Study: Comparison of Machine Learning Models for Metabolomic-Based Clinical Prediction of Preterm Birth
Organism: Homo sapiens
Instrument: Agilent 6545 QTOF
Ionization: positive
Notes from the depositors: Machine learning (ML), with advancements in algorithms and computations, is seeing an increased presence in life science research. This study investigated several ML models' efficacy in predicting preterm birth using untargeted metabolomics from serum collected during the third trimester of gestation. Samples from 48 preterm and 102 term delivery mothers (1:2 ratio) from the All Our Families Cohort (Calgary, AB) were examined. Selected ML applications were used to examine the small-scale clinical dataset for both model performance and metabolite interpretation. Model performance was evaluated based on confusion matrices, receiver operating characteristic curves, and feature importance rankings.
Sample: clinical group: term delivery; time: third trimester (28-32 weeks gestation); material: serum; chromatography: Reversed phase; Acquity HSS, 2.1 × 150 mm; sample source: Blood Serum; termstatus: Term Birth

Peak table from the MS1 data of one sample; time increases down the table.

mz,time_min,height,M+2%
560.879,10.25,6.3e3,-
461.618,10.26,8.9e2,-
570.353,10.26,1.1e3,-
558.903,10.27,8.8e2,-
677.952,10.28,2.3e3,-
287.197,10.28,5.1e3,-
125.985,10.28,2.4e3,-
611.302,10.29,3.3e3,-
243.134,10.29,3.1e3,-
820.596,10.29,1.5e3,-
421.793,10.30,4.3e3,-
424.772,10.30,3.0e3,-
680.431,10.30,2.0e3,-
678.453,10.30,1.7e3,-
825.552,10.30,2.9e3,-
204.138,10.31,2.4e3,-
293.207,10.31,1.6e3,-
349.197,10.31,3.1e3,-
511.286,10.31,1.7e3,-
424.271,10.32,6.9e3,-
141.958,10.33,1.1e3,-
461.284,10.33,1.1e3,-
538.015,10.33,9.5e2,-
612.306,10.33,9.4e2,-
665.441,10.33,1.3e3,-
502.288,10.34,2.5e3,-
656.441,10.34,2.2e3,-
259.631,10.34,1.9e3,-
536.387,10.34,1.7e3,-
331.223,10.34,1.5e3,-
592.409,10.34,1.3e3,-
537.680,10.34,1.1e3,-
616.460,10.35,1.3e3,-
658.417,10.36,3.3e3,-
621.415,10.36,1.9e3,-
438.296,10.36,1.6e3,-
425.278,10.36,1.2e3,-
235.168,10.36,4.7e3,-
591.406,10.37,4.6e3,-
655.939,10.37,3.2e3,-
